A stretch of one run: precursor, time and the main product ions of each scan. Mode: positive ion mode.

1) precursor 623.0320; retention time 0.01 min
strong [30-100%]: [540.0060; 623.0316; 477.9885; 558.0158]
medium [5-30%]: [475.9934; 393.9695; 455.9873; 413.9760; 415.9710; 541.0059; 331.9534; 351.9592; 457.9830; 289.9413; 373.9646]
weak [0-5%]: [269.9352; 333.9484; 290.9272; 478.9917; 287.9461; 291.9363; 353.9546]

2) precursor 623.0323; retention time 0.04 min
strong [30-100%]: [623.0312; 540.0053; 477.9881]
medium [5-30%]: [558.0149; 393.9711; 475.9921; 455.9871; 413.9760; 415.9719; 541.0079; 331.9531; 351.9585; 457.9843; 478.9894; 289.9434]
weak [0-5%]: [290.9276; 353.9570; 373.9641; 395.9665; 559.0178]

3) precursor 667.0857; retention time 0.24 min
strong [30-100%]: [622.0296]
medium [5-30%]: [623.0317; 558.0132; 233.1196; 540.0010]
weak [0-5%]: [559.0324]

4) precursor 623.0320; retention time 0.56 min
strong [30-100%]: [623.0325; 540.0064; 477.9884; 558.0171]
medium [5-30%]: [475.9932; 393.9708; 455.9856; 415.9713; 413.9769; 541.0112; 331.9522; 351.9614; 457.9836; 289.9417; 353.9542]
weak [0-5%]: [478.9967; 559.0208; 269.9368; 290.9276; 291.9369; 373.9622; 287.9463]

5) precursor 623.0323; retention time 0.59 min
strong [30-100%]: [623.0314; 540.0060; 477.9883]
medium [5-30%]: [558.0170; 475.9944; 393.9704; 455.9860; 413.9782; 415.9730; 541.0094; 331.9540; 351.9603; 289.9420; 457.9825]
weak [0-5%]: [559.0171; 478.9877; 291.9397; 269.9388; 353.9534; 311.9482; 287.9480; 248.9792]

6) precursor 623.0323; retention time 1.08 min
strong [30-100%]: [623.0324; 540.0058; 477.9880; 558.0154]
medium [5-30%]: [475.9921; 393.9690; 455.9871; 413.9728; 415.9728; 541.0087; 331.9523; 351.9592; 289.9413; 457.9824; 559.0181; 373.9634]
weak [0-5%]: [353.9562; 478.9818; 329.9548; 333.9484; 395.9642; 245.9356]

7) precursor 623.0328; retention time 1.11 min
strong [30-100%]: [623.0330; 540.0076; 477.9890; 558.0177]
medium [5-30%]: [393.9698; 475.9923; 455.9867; 413.9746; 415.9712; 331.9521; 541.0123; 351.9593; 478.9852; 353.9529; 559.0190]
weak [0-5%]: [289.9407; 395.9680; 457.9787; 309.9506; 204.9704; 352.9421; 245.9361]

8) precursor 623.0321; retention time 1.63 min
strong [30-100%]: [540.0060; 623.0319; 477.9894]
medium [5-30%]: [558.0161; 393.9699; 475.9926; 455.9868; 541.0066; 413.9746; 331.9538; 415.9699; 351.9605; 457.9835; 289.9475; 290.9267; 353.9536]
weak [0-5%]: [291.9361; 478.9920; 559.0170; 395.9633; 329.9594]

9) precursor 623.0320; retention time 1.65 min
strong [30-100%]: [540.0062; 623.0317; 477.9879; 558.0161]
medium [5-30%]: [475.9940; 393.9710; 413.9775; 455.9858; 415.9721; 331.9531; 541.0125; 351.9589; 289.9427; 457.9810; 373.9619; 478.9888; 291.9366; 559.0196; 353.9550; 125.9902; 329.9547]
weak [0-5%]: [395.9675]

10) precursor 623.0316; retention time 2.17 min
strong [30-100%]: [540.0063; 623.0326; 477.9882; 558.0167]
medium [5-30%]: [475.9937; 455.9875; 393.9702; 413.9760; 415.9714; 541.0122; 331.9527; 351.9601; 289.9428; 457.9807; 291.9373; 353.9565]
weak [0-5%]: [290.9274; 333.9514; 287.9473; 478.9810; 373.9634; 395.9677]

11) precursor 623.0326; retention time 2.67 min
strong [30-100%]: [540.0065; 623.0324; 477.9902; 558.0146]
medium [5-30%]: [393.9697; 475.9928; 455.9875; 415.9709; 541.0089; 413.9769; 331.9512; 351.9609; 289.9409; 457.9810]
weak [0-5%]: [353.9568; 269.9364; 478.9873; 391.9789; 125.9899; 602.0245; 333.9492]

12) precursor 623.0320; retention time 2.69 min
strong [30-100%]: [540.0056; 623.0319; 477.9891; 558.0167]
medium [5-30%]: [393.9705; 475.9938; 455.9864; 415.9713; 413.9767; 541.0093; 331.9531; 351.9580; 457.9828; 289.9410; 395.9642]
weak [0-5%]: [478.9808; 287.9462; 373.9625; 290.9276; 329.9594; 333.9483; 352.9448]

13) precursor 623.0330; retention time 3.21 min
strong [30-100%]: [623.0303; 540.0048; 477.9869; 558.0161]
medium [5-30%]: [475.9954; 393.9698; 455.9861; 415.9682; 331.9530; 413.9749; 351.9612; 541.0103; 289.9420; 457.9800]
weak [0-5%]: [353.9557; 559.0169; 478.9923; 373.9623; 329.9576; 290.9269; 493.9999]

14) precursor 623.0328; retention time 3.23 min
strong [30-100%]: [623.0327; 540.0061; 477.9897]
medium [5-30%]: [558.0154; 475.9934; 393.9709; 455.9879; 541.0115; 415.9722; 413.9764; 331.9539; 351.9613; 457.9836; 289.9428; 353.9549]
weak [0-5%]: [373.9636; 291.9405; 287.9489; 292.9236; 311.9502; 269.9378; 478.9904]

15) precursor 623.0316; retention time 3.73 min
strong [30-100%]: [623.0332; 540.0063; 477.9900]
medium [5-30%]: [558.0165; 393.9699; 475.9911; 455.9873; 415.9724; 413.9771; 541.0079; 351.9610; 331.9528; 457.9846; 373.9638; 289.9425; 269.9364; 478.9867]
weak [0-5%]: [287.9470; 353.9538; 291.9398; 290.9284; 395.9650]

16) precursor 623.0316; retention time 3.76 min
strong [30-100%]: [623.0314; 540.0062; 477.9901]
medium [5-30%]: [558.0160; 393.9688; 475.9925; 455.9858; 415.9741; 331.9535; 541.0092; 413.9760; 351.9581; 457.9865; 289.9430]
weak [0-5%]: [353.9561; 559.0245; 269.9391; 478.9919; 373.9655; 352.9409; 395.9701; 476.9947]

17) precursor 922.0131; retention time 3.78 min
strong [30-100%]: [922.0109]
medium [5-30%]: [136.0620; 644.0073; 232.0562; 115.0377; 614.9941; 561.9400; 784.8311; 827.8985]

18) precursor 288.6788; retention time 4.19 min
strong [30-100%]: [223.1542; 110.0696; 251.1490]
medium [5-30%]: [178.1335; 116.0711; 224.1593; 111.0736; 183.1429; 252.1550; 206.1305; 166.0576; 191.1466; 157.0825]
weak [0-5%]: [194.9510; 181.0955]

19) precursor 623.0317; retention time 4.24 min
strong [30-100%]: [540.0059; 623.0306; 477.9904; 558.0170]
medium [5-30%]: [475.9942; 393.9692; 455.9865; 413.9761; 415.9731; 541.0120; 331.9547; 351.9583; 457.9806; 395.9682; 289.9433; 353.9546; 290.9259; 478.9927; 329.9555; 559.0197]
weak [0-5%]: [373.9625; 269.9382]

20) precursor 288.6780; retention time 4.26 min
strong [30-100%]: [223.1542; 110.0698; 251.1507; 116.0691; 178.1322]
medium [5-30%]: [224.1570; 252.1516; 111.0736; 138.0671; 206.1290; 179.1330; 183.1492]
weak [0-5%]: [181.1051; 233.1388; 234.1295; 155.0904]

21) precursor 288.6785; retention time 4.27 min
strong [30-100%]: [223.1544; 110.0698; 251.1489; 178.1328; 116.0693]
medium [5-30%]: [224.1566; 252.1512; 206.1275; 138.0636; 183.1491; 111.0744]
weak [0-5%]: [179.1324; 117.0714; 193.1296; 211.1423]

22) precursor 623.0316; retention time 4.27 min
strong [30-100%]: [623.0313; 540.0054; 477.9891]
medium [5-30%]: [558.0155; 455.9866; 393.9714; 475.9915; 415.9697; 413.9768; 541.0106; 331.9511; 351.9579; 289.9409; 457.9843; 478.9901]
weak [0-5%]: [353.9521; 559.0203; 291.9388; 287.9488; 309.9491; 456.9894]

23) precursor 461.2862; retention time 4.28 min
strong [30-100%]: [223.1562; 251.1461; 110.0689; 229.1516; 178.1340]
medium [5-30%]: [157.0946; 224.1590; 239.0895; 205.0966; 349.2010; 111.0674; 183.1508; 136.0630; 152.0563; 244.1733; 107.0610; 207.1305; 348.1994; 309.1059; 180.1261; 214.1001; 228.0397]

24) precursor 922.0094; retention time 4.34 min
strong [30-100%]: [922.0071]
medium [5-30%]: [116.0726; 201.0870; 274.0951; 199.1031; 211.1437; 801.2765; 649.1060; 808.2837; 355.0987; 148.0689; 342.9171; 783.9994; 157.0749; 334.1797; 180.0993; 135.0033]

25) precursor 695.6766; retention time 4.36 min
strong [30-100%]: [428.2123; 331.1616; 622.0322; 226.1192]
medium [5-30%]: [429.2262; 212.1374; 411.1858; 120.0786; 314.1306; 395.2253; 195.1146; 323.1677; 227.1117; 296.1551; 245.1317; 574.3135; 410.1988; 216.0961; 235.1112; 217.0765; 413.1512; 291.1407]

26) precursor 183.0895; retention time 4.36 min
strong [30-100%]: [183.0908]
medium [5-30%]: [168.0689; 115.0527]
weak [0-5%]: [131.9740; 179.0184; 160.9772; 144.9812; 169.0716; 97.0730; 110.0600; 95.9701; 109.0720]

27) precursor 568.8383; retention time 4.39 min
strong [30-100%]: [230.1130]
medium [5-30%]: [226.1155; 468.2462; 339.1969; 231.1147; 213.0866]
weak [0-5%]: [133.0602; 129.0996; 469.2463; 340.2040; 243.1330; 329.1848; 553.3284; 356.2230; 186.1231; 198.1275; 455.2907; 453.2761]

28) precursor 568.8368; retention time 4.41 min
strong [30-100%]: [230.1128]
medium [5-30%]: [213.0862; 226.1180; 468.2447; 339.2037; 231.1154; 243.1340]
weak [0-5%]: [227.1204; 129.1002; 198.1262; 469.2459; 232.1164; 133.0595; 440.2525; 329.1829; 356.2215; 485.2812; 371.1925; 228.1709]

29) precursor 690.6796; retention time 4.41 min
strong [30-100%]: [428.2133]
medium [5-30%]: [195.1092; 229.1507; 323.1729; 331.1584; 269.1009; 429.2176; 397.1635; 216.0953; 296.1606; 130.0635; 314.1370; 526.2655; 395.2286; 213.1435; 226.1155; 212.1006; 295.1711; 183.1487; 682.3534; 214.1205; 101.0674]

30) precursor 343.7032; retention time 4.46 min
strong [30-100%]: [214.1298; 229.1572; 197.1013; 169.1082; 311.1798]
medium [5-30%]: [157.1079; 155.0799; 217.1377; 112.0853; 186.1303; 274.1552; 183.1461; 294.1517; 215.1327; 152.0496; 120.0790; 230.1566; 269.1552; 293.1768; 251.1485; 165.0676; 249.0313]

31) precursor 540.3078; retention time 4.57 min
strong [30-100%]: [215.1379; 200.1393]
medium [5-30%]: [228.1343; 308.1994; 216.1421; 537.2982; 155.1204; 183.1087; 230.1152; 391.2368; 211.1422; 201.1373; 409.2429; 212.0993]
weak [0-5%]: [316.1868; 313.1510; 331.1552; 325.1889; 409.2152; 169.1311; 365.2098; 167.1152]

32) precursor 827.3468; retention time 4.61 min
strong [30-100%]: [274.0902; 292.1019]
medium [5-30%]: [706.3546; 204.0850; 275.0958; 244.1292; 197.0444; 230.1188; 587.3072; 120.0733; 366.1324; 233.1312; 428.2054; 263.1393; 209.0695; 644.0330; 229.1493; 688.3493; 495.1951; 707.3557; 330.1867; 186.1181]

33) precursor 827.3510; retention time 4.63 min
strong [30-100%]: [274.0913; 292.1006]
medium [5-30%]: [706.3613; 197.0435; 230.1140; 587.3110; 644.0135; 275.1008; 204.0909; 488.2522; 495.1805; 341.1843; 256.0835; 428.2103; 215.0554; 229.1520; 259.0957; 214.1131; 151.0414; 417.1881; 232.0841; 198.0473]

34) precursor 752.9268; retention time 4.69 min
strong [30-100%]: [215.1379; 653.3624]
medium [5-30%]: [226.1186; 453.2490; 638.3514; 340.1608; 316.1880; 425.2490; 230.1093; 635.3447; 244.1274; 197.1298; 541.2841; 186.1212; 654.3694; 201.1180; 216.1426; 639.3593; 751.3643; 357.1854; 636.3515; 229.1165]

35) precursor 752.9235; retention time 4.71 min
strong [30-100%]: [215.1377; 340.1620]
medium [5-30%]: [453.2458; 653.3663; 638.3534; 244.1295; 635.3483; 316.1866; 216.1419; 226.1170; 654.3571; 263.1358; 230.1132; 425.2455; 341.1659; 274.0931; 519.2896; 229.1535; 489.2373; 639.3604; 198.1245; 292.1023]

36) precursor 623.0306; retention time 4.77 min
strong [30-100%]: [623.0320; 540.0058]
medium [5-30%]: [477.9905; 558.0176; 475.9943; 455.9861; 393.9681; 413.9741; 415.9731; 541.0081; 331.9545; 351.9568; 457.9846; 289.9403; 291.9387]
weak [0-5%]: [478.9967; 269.9370; 329.9559; 373.9629; 287.9452; 559.0162; 395.9654]

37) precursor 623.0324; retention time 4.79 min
strong [30-100%]: [623.0316; 540.0071; 477.9899]
medium [5-30%]: [558.0165; 475.9947; 393.9714; 455.9856; 415.9714; 413.9781; 331.9520; 541.0087; 351.9602; 289.9444]
weak [0-5%]: [287.9446; 292.9236; 373.9657; 311.9475; 559.0150; 457.9805; 353.9530; 329.9572; 333.9507]

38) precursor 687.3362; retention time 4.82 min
strong [30-100%]: [229.1544]
medium [5-30%]: [212.1022; 217.0806; 440.2514; 534.2141; 230.1570; 288.1237; 189.0822; 647.3109; 230.1102; 171.0763; 213.1035; 441.2560]
weak [0-5%]: [385.1816; 516.2160; 245.1109; 437.1611; 211.1402; 216.0937; 264.1309; 427.1989; 187.1103]

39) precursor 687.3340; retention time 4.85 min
strong [30-100%]: [229.1536]
medium [5-30%]: [440.2478; 217.0803; 212.1037; 230.1586; 534.2207; 288.1179; 619.2737; 535.2194; 647.3080]
weak [0-5%]: [309.1424; 167.0816; 601.2628; 343.2009; 553.3328; 213.1098; 516.2120; 423.2216; 230.1107; 605.2531; 270.1054; 133.0596]

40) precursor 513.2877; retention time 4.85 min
strong [30-100%]: [245.1133]
medium [5-30%]: [455.2647; 342.1836; 217.1308; 171.1463; 427.2730; 199.1430; 472.2909; 120.0776; 358.2170; 195.1125; 456.2617; 486.2715; 343.1836; 246.1127]
weak [0-5%]: [208.1070; 306.1467; 167.1190; 261.1593; 473.2874; 242.1534; 227.1041]

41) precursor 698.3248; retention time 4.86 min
strong [30-100%]: [229.1524; 217.0816]
medium [5-30%]: [288.1175; 622.0256; 534.2212; 440.2521; 230.1111; 462.2342; 186.1252; 148.0599; 185.0937; 120.0791; 230.1584; 244.1271; 101.0717; 189.0844; 229.1203; 245.1127; 555.2668; 235.1064; 212.1013; 247.1226]

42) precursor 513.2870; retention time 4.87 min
strong [30-100%]: [245.1132]
medium [5-30%]: [171.1475; 342.1804; 455.2656; 427.2687; 217.1324; 472.2911; 358.2092; 199.1427; 246.1147; 486.2697; 120.0798; 227.1018; 209.0929; 456.2672; 195.1104; 343.1878; 181.0957]
weak [0-5%]: [148.0572; 306.1422; 428.2683; 167.1178]

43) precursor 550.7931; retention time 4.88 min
strong [30-100%]: [230.1116]
medium [5-30%]: [337.2242; 217.1330; 365.2224; 136.0728; 155.0802; 235.1430; 183.1506; 213.0848; 263.1392; 252.1304; 231.1124; 399.1970; 338.2336]
weak [0-5%]: [240.1754; 245.1209; 245.0877; 213.0604; 215.1380; 146.0252; 184.1491; 372.2103]

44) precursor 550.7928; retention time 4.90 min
strong [30-100%]: [230.1121; 337.2225]
medium [5-30%]: [183.1474; 365.2227; 235.1434; 245.1250; 252.1348; 136.0724; 263.1364; 484.0317; 213.0883; 155.0721; 211.1404; 338.2304; 231.1246; 173.1224; 236.1404; 120.0805; 102.0511; 366.2204; 138.1284; 342.1820]

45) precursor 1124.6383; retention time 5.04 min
strong [30-100%]: [926.5005; 781.4587; 927.5031; 1124.6350; 583.3266]
medium [5-30%]: [782.4618; 344.1825; 653.4044; 472.2406; 928.4996; 455.2615; 204.0823; 783.4643; 929.5098; 472.2889; 926.3882; 199.1423; 584.3238; 654.3975; 682.4016; 314.1869; 274.0887]

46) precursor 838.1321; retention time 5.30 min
strong [30-100%]: [245.1136; 644.0125]
medium [5-30%]: [583.3304; 653.3730; 274.0890; 215.1366; 246.1187; 638.3425; 455.2611; 229.1516; 147.0743; 540.2835; 827.4502; 244.1302; 112.0483; 230.1142; 453.2407; 231.1100; 440.2498; 340.1571; 344.1790; 161.0620]

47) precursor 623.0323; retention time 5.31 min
strong [30-100%]: [623.0332; 540.0066; 477.9905]
medium [5-30%]: [558.0175; 393.9709; 475.9923; 415.9723; 455.9864; 413.9785; 331.9507; 541.0100; 351.9593; 457.9837; 289.9454; 333.9454]
weak [0-5%]: [287.9493; 373.9667; 478.9877; 329.9550; 290.9254; 395.9706; 559.0197]

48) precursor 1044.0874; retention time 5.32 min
strong [30-100%]: [245.1121; 827.4338]
medium [5-30%]: [274.0920; 828.4280; 246.1149; 204.0856; 583.3276; 292.0999; 344.1791; 1032.6035; 455.2662; 926.5124; 244.1262; 829.4329; 584.3271; 486.2564; 373.1730]
weak [0-5%]: [428.2152; 555.3158; 366.1395; 927.5047; 148.0566]

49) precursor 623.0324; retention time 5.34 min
strong [30-100%]: [623.0318; 540.0060; 477.9875; 558.0172]
medium [5-30%]: [475.9934; 393.9712; 455.9886; 415.9719; 413.9762; 331.9516; 541.0083; 351.9590; 289.9423; 478.9897; 457.9830; 395.9648; 353.9573; 352.9431; 373.9593]
weak [0-5%]: [269.9388; 559.0184; 290.9275]

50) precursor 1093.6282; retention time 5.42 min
strong [30-100%]: [344.1804]
medium [5-30%]: [926.4957; 345.1803; 927.4962; 227.1034; 204.0837; 495.1861; 472.2445; 366.1427; 583.3223; 274.0924; 584.3312]
weak [0-5%]: [928.5009; 956.3171; 473.2434; 1091.4005; 228.1087; 1025.5746; 1026.5680; 682.3920; 230.1136; 1030.7948]

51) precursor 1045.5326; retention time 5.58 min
strong [30-100%]: [274.0930; 292.1009; 344.1776; 204.0861]
medium [5-30%]: [366.1386; 230.1098; 345.1839; 275.0951; 926.5093; 583.3170; 227.0997; 245.1227; 657.2514; 197.0416; 314.1712; 182.0412; 584.3296; 377.1980; 927.4839; 167.0267; 827.4257; 217.1135]

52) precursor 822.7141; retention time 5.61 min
strong [30-100%]: [274.0910; 383.2270; 292.1014]
medium [5-30%]: [229.1558; 204.0871; 275.0934; 167.0326; 197.0429; 230.1144; 186.0750; 790.4078; 627.3567; 256.0795; 214.0695; 366.1437; 384.2372; 286.1755; 126.0546; 728.3974]
weak [0-5%]: [729.4006; 168.0339; 121.0261]

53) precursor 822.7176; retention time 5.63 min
strong [30-100%]: [274.0907; 292.1018; 204.0853; 383.2265]
medium [5-30%]: [186.0778; 197.0464; 230.1112; 229.1546; 275.0928; 627.3523; 256.0839; 293.1037; 179.0345; 167.0318; 384.2336; 790.4102; 126.0543; 286.1703; 245.1142; 495.1835; 217.1299; 728.3920]

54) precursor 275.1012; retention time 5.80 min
strong [30-100%]: [184.0737; 202.0864; 156.0796]
medium [5-30%]: [240.0623; 168.0749; 159.0891; 203.0836; 170.0574; 157.0958; 166.0621; 111.9952; 111.0783; 214.0825]
weak [0-5%]: [145.0664; 118.0661]

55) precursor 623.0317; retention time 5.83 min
strong [30-100%]: [623.0317; 540.0056; 477.9894; 558.0153]
medium [5-30%]: [475.9918; 393.9689; 455.9880; 413.9762; 541.0080; 415.9723; 331.9522; 289.9426; 351.9577; 353.9536; 291.9373; 457.9836]
weak [0-5%]: [478.9846; 269.9352; 329.9564; 395.9684; 373.9615]

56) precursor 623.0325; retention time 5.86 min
strong [30-100%]: [623.0322; 540.0059; 477.9895; 558.0171]
medium [5-30%]: [475.9935; 455.9841; 393.9690; 541.0081; 415.9714; 413.9774; 331.9554; 351.9603; 478.9897; 292.9245; 290.9290; 457.9811]
weak [0-5%]: [391.9690; 353.9541; 289.9420; 411.9821; 559.0241; 287.9441]

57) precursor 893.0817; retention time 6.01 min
strong [30-100%]: [274.0912; 230.1108; 204.0869; 245.1141; 292.1003]
medium [5-30%]: [229.1520; 244.1285; 366.1365; 495.1838; 120.0808; 197.0452; 275.0877; 344.1780; 186.0752; 211.1430; 138.0540; 496.2076; 594.3273; 186.1233; 583.3255; 686.3320; 274.1550]

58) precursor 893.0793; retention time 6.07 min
strong [30-100%]: [274.0907; 230.1129; 292.1041]
medium [5-30%]: [204.0865; 344.1838; 167.0324; 126.0575; 245.1120; 435.1866; 227.1023; 205.0903; 244.1252; 337.2236; 229.1560; 231.1166; 891.4557; 168.0607; 275.0978; 495.1834; 366.1342; 657.2369; 365.2143]

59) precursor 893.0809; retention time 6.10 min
strong [30-100%]: [274.0903; 230.1135; 204.0866; 292.1006]
medium [5-30%]: [186.0747; 344.1838; 167.0343; 197.0432; 594.3307; 495.1816; 229.1518; 256.0808; 231.1134; 275.0913; 838.4443; 583.3126; 728.4015; 183.1492; 365.2199; 213.0891; 366.2236; 428.1901]

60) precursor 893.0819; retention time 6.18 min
strong [30-100%]: [274.0906; 230.1126; 292.1008; 204.0853]
medium [5-30%]: [231.1138; 167.0322; 186.0743; 197.0450; 838.4494; 275.0962; 344.1805; 365.2160; 256.0778; 594.3231; 495.1765; 293.1069; 728.3873; 214.0711; 229.1549; 215.0528; 891.4559; 205.0898]

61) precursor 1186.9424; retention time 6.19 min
strong [30-100%]: [344.1798; 274.0894; 292.0995; 204.0871]
medium [5-30%]: [653.3559; 926.5062; 495.1794; 345.1779; 583.3220; 186.0794; 654.3705; 657.2452; 584.3252; 366.1464; 293.1056; 245.1147; 927.5073; 227.1005; 496.1993; 205.0882; 472.2468; 217.1257]

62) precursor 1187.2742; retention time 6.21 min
strong [30-100%]: [274.0915; 344.1830; 292.1023; 204.0842; 926.4948]
medium [5-30%]: [366.1402; 583.3261; 653.3593; 657.2355; 927.5008; 293.1071; 472.2316; 584.3259; 167.0348; 495.1776; 168.0656; 654.3596; 186.0758; 275.0965; 496.1904; 179.0334; 682.3832]

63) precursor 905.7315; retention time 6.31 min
strong [30-100%]: [274.0905; 292.1031]
medium [5-30%]: [230.1141; 229.1532; 245.1180; 204.0857; 440.2460; 275.0977; 244.1274; 276.0953; 345.1743; 186.0777; 215.1385; 481.2032; 346.1814; 373.1692; 344.1801; 495.1847; 110.0717; 583.3232; 213.1603; 884.9491]

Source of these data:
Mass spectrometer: maXis
Method: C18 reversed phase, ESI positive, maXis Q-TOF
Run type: blank
Data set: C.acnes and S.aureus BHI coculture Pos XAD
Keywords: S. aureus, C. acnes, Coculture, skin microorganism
